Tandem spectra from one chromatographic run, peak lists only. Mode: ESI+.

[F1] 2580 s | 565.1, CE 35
m/z (Th),Abundance
317.2,999
318.1,133
547.0,24

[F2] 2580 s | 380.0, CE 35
m/z (Th),Abundance
309.9,172
311.0,425
312.0,999
313.0,129

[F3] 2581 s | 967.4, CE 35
m/z (Th),Abundance
287.1,652
337.2,23
355.0,24
433.0,999
553.5,22
594.9,74
949.3,22

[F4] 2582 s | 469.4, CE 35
m/z (Th),Abundance
167.1,100
235.2,999
275.0,367
289.2,91
296.9,134
301.2,116
315.0,82
319.1,213
373.2,82
380.3,237
381.4,231
382.3,280
389.0,86
404.0,86
420.3,86
422.0,123
423.1,124
424.3,135
425.2,382
426.3,97
427.9,113
428.8,84
433.3,143
437.9,86
438.9,92
440.0,240
441.3,137
448.5,147
449.1,233
450.1,266
451.1,839
452.2,404
453.2,347
458.5,112
459.5,134
460.8,129

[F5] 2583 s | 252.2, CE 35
m/z (Th),Abundance
207.1,999
208.1,93

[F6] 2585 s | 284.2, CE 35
m/z (Th),Abundance
133.2,25
239.2,999
240.2,40

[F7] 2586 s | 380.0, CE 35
m/z (Th),Abundance
310.0,130
311.0,430
312.0,999
313.0,119

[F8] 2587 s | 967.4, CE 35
m/z (Th),Abundance
287.1,544
337.2,53
433.0,999
595.0,64
934.0,21

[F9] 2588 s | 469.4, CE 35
m/z (Th),Abundance
221.2,103
235.3,999
275.0,105
294.1,189
311.2,144
315.2,134
325.2,113
339.0,703
346.0,130
367.9,117
375.2,96
379.6,178
380.7,127
381.6,170
388.6,93
423.1,257
424.6,254
425.3,259
427.2,280
428.0,179
433.1,116
436.2,99
438.5,117
439.2,121
442.2,135
443.3,284
444.5,153
445.8,111
449.0,167
450.1,311
451.2,665
452.3,344
453.2,132
454.1,134
459.3,169
460.4,148

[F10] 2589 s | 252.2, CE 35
m/z (Th),Abundance
207.0,999
208.1,116

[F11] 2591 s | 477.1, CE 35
m/z (Th),Abundance
315.1,999
316.1,154

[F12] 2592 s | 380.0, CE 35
m/z (Th),Abundance
310.0,177
311.0,445
312.0,999
313.0,127

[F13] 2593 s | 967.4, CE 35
m/z (Th),Abundance
287.1,653
337.2,64
373.0,28
433.0,999
534.7,24
594.9,102
821.1,26
948.2,26

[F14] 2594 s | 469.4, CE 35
m/z (Th),Abundance
235.2,488
294.0,182
297.2,62
319.2,46
337.0,39
338.0,51
339.1,999
359.2,37
369.0,45
382.2,73
383.1,42
387.7,43
391.1,43
402.1,91
404.0,40
411.1,38
422.0,64
423.1,65
424.2,93
425.1,123
427.4,101
428.7,95
433.1,45
434.9,37
437.3,43
441.2,41
442.8,61
445.6,46
448.8,39
450.0,186
451.2,223
452.3,144
454.1,60
456.0,98
458.8,53
460.6,88

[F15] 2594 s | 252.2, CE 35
m/z (Th),Abundance
175.2,24
207.1,999
208.2,107

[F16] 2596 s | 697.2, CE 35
m/z (Th),Abundance
297.1,427
315.1,83
338.9,160
351.1,67
363.1,95
381.2,285
399.1,74
423.0,104
425.1,274
437.0,99
449.0,105
455.0,167
467.1,486
472.8,116
485.0,999
491.0,148
497.1,124
502.9,918
519.3,50
520.3,128
521.0,734
527.1,108
539.2,162
557.0,115
561.9,50
562.8,52
607.1,168
625.2,199
643.1,445
651.3,53
660.3,51
661.1,261
665.1,60
677.0,144
678.4,94
679.1,371

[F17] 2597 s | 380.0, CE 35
m/z (Th),Abundance
309.9,189
310.9,412
311.9,999
312.9,134

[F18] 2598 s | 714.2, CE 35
m/z (Th),Abundance
273.1,264
297.1,587
298.2,74
315.1,285
321.1,62
339.0,335
340.0,62
363.2,149
381.1,381
382.1,74
423.0,51
437.0,140
455.0,233
456.1,52
466.9,255
468.1,77
473.1,138
479.1,48
485.0,999
486.0,218
491.0,238
496.9,111
502.9,417
504.0,98
508.9,65
515.0,54
520.7,437
522.0,65
539.1,95
599.1,52
607.1,59
625.1,184
643.0,177
644.1,64
661.1,50
678.7,63

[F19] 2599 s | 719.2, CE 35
m/z (Th),Abundance
417.0,21
499.3,485
500.3,116
543.2,999
544.2,237
675.1,175
676.1,35

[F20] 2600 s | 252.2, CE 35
m/z (Th),Abundance
175.1,24
207.1,999
208.2,78

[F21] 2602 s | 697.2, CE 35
m/z (Th),Abundance
297.1,649
315.0,154
321.0,71
339.1,308
363.1,135
379.0,35
381.2,339
405.1,38
423.2,71
437.1,85
449.0,74
454.9,413
467.1,492
472.8,124
479.1,60
484.4,116
485.1,926
491.0,207
497.0,103
503.0,999
509.0,78
520.2,133
521.0,843
527.0,96
538.4,34
539.2,149
563.2,34
568.8,45
589.2,32
599.2,80
607.1,99
625.0,262
643.0,563
660.3,54
661.0,366
678.9,388

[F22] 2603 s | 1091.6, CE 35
m/z (Th),Abundance
381.3,39
395.1,30
421.3,341
423.5,37
439.2,482
457.1,274
474.6,34
553.1,53
553.9,28
571.1,149
579.5,111
588.9,183
597.2,335
615.2,999
621.1,117
632.9,151
693.4,28
729.1,50
747.0,76
752.9,140
764.8,705
768.7,30
778.9,40
782.8,251
796.9,49
910.8,73
913.1,37
914.4,60
915.2,57
926.6,29
929.0,148
940.8,51
944.4,54
945.1,440
994.5,44
1045.6,31

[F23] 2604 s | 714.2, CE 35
m/z (Th),Abundance
273.1,149
297.1,585
298.1,75
315.1,273
339.1,381
340.2,103
363.2,187
381.2,453
382.3,68
423.1,73
437.1,131
449.1,59
455.0,269
456.1,76
467.0,325
468.0,70
473.0,166
484.4,59
485.0,999
486.1,230
490.8,319
497.0,129
502.9,474
503.9,133
509.1,74
520.9,389
521.8,81
527.0,97
539.1,152
599.1,62
625.0,158
626.0,63
643.0,200
661.1,134
679.0,74
696.7,73

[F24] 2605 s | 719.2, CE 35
m/z (Th),Abundance
499.2,514
500.3,119
543.1,999
544.1,275
675.1,159
676.2,40

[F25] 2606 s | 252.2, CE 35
m/z (Th),Abundance
175.1,34
207.1,999
208.2,123

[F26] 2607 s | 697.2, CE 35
m/z (Th),Abundance
297.1,655
315.1,157
321.1,67
339.1,286
363.2,125
381.2,343
405.2,40
419.2,46
423.1,69
437.2,86
449.1,67
455.0,338
467.0,416
473.1,101
479.1,54
484.9,999
490.7,226
496.9,178
502.9,945
509.0,53
515.0,54
520.9,817
526.8,103
538.1,125
539.1,212
581.1,37
599.0,58
607.0,71
624.9,321
642.9,479
660.4,57
661.1,290
663.1,138
664.2,70
678.3,91
678.9,340

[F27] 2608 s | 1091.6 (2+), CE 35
m/z (Th),Abundance
381.5,30
403.5,40
421.4,292
423.5,38
439.3,498
456.7,36
457.3,290
534.9,32
553.1,76
567.3,29
571.1,167
579.2,80
588.9,119
597.2,314
603.1,44
606.8,36
614.7,102
615.3,659
620.9,81
632.5,27
633.1,108
729.2,91
747.0,55
753.1,117
764.7,526
782.4,42
783.1,125
797.1,44
813.0,21
911.0,51
928.4,36
929.1,92
941.0,31
945.0,999

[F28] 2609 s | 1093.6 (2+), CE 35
m/z (Th),Abundance
421.3,284
422.4,161
423.4,64
439.2,534
440.2,193
457.2,302
458.2,170
571.2,110
572.3,79
579.3,95
589.1,128
590.0,84
597.2,271
598.2,212
615.2,848
616.2,577
617.2,64
621.2,84
622.1,64
632.9,178
634.0,101
753.0,212
754.0,161
764.8,720
765.9,536
782.8,244
783.8,160
797.0,69
912.0,71
928.9,240
929.8,98
944.5,148
945.1,999
946.1,813
947.2,142
958.9,59

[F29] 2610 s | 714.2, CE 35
m/z (Th),Abundance
273.1,189
297.1,579
298.2,75
315.1,329
316.2,59
339.1,486
340.1,87
363.1,221
381.2,394
382.3,89
437.1,168
455.0,339
455.9,56
467.0,330
468.1,62
473.0,155
479.0,59
485.0,999
486.1,262
490.8,318
491.8,50
497.0,93
503.0,441
503.9,58
508.9,51
520.8,505
521.9,59
539.1,146
599.0,62
607.2,83
608.2,50
625.0,191
643.0,174
644.0,63
660.8,98
696.3,49

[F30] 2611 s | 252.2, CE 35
m/z (Th),Abundance
175.1,40
207.0,999
208.2,97
230.2,48

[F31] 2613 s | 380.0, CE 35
m/z (Th),Abundance
310.0,275
311.1,507
312.0,999
313.0,115

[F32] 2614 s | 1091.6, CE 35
m/z (Th),Abundance
403.5,21
421.3,255
423.3,45
439.3,316
457.4,138
535.3,40
553.1,51
571.2,98
579.4,47
588.8,107
597.2,247
602.9,27
606.9,29
615.2,517
621.0,55
632.9,83
729.3,40
747.1,31
753.1,92
764.3,63
765.0,241
782.7,80
796.9,28
929.0,51
945.1,999
945.8,24

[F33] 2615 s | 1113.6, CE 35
m/z (Th),Abundance
331.3,136
415.2,63
427.1,87
445.1,242
446.1,32
489.1,87
507.1,647
508.2,115
525.1,22
629.4,999
630.5,305
631.5,31
805.3,114
806.4,47
807.3,20
888.5,57
889.5,27
937.8,30
952.3,31
960.6,29
961.6,78
967.5,386
968.6,206
969.4,30
979.2,104
980.0,57
1010.2,21
1037.6,23
1038.3,29
1044.7,42
1045.8,30

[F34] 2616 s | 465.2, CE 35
m/z (Th),Abundance
229.1,45
230.2,62
260.2,43
267.8,45
285.1,68
301.1,315
302.2,999
303.2,564
304.0,178
311.3,62
367.0,51
373.5,74
376.2,185
377.3,54
384.5,66
387.2,60
390.2,63
400.2,57
405.5,98
406.1,104
415.1,53
421.3,52
423.3,47
432.4,69
435.2,78
436.4,58
440.4,54
442.1,97
446.3,283
447.1,390
448.2,231
449.4,115
450.1,130
451.2,57
455.1,47
458.5,63

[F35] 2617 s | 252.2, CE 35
m/z (Th),Abundance
147.1,30
175.0,40
207.0,999
208.1,97
230.1,229
230.8,69

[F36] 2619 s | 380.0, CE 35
m/z (Th),Abundance
310.1,176
311.0,383
312.0,999
313.1,99

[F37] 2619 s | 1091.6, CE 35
m/z (Th),Abundance
421.4,238
423.3,48
439.2,273
457.3,143
553.1,48
570.8,29
571.4,74
579.3,75
588.3,26
588.9,69
597.2,287
603.1,26
606.8,24
615.1,492
621.0,42
633.2,45
729.2,68
746.9,30
753.0,78
764.3,43
765.0,240
779.0,29
782.5,37
783.2,32
929.2,27
945.0,999

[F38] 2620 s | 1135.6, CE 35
m/z (Th),Abundance
413.2,60
423.3,56
435.2,139
441.4,167
453.3,690
467.0,48
470.6,68
471.3,711
485.0,60
488.4,63
489.2,271
593.2,46
598.9,46
611.2,152
616.8,50
629.0,625
635.0,301
646.8,467
665.1,110
765.5,57
775.0,42
797.0,70
808.8,67
810.8,52
826.5,46
827.1,448
907.5,45
972.8,168
989.0,999
1062.0,43
1089.2,44
1090.5,45
1091.5,88
1113.5,96
1114.9,70
1115.8,44

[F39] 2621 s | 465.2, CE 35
m/z (Th),Abundance
229.2,85
230.2,68
285.2,123
301.2,293
302.1,519
303.1,999
304.2,65
318.1,74
332.0,31
374.1,64
375.1,68
376.2,51
377.3,40
386.9,30
389.2,32
414.2,41
416.0,39
417.1,57
418.8,81
421.1,62
422.2,30
428.6,39
433.2,36
435.1,71
440.2,59
441.2,40
442.0,93
445.4,84
446.4,177
447.2,563
448.3,55
449.2,38
450.9,49
455.1,54
455.9,51
457.1,73

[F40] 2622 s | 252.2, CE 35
m/z (Th),Abundance
175.2,30
207.1,999
208.2,77
230.3,250

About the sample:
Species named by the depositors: Lotus japonicus
Instrument: LTQ-FT (Thermo Fisher Scientific)
Sample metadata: tissue: stem; ecotype: B-129; organism: Lotus japonicus
Project: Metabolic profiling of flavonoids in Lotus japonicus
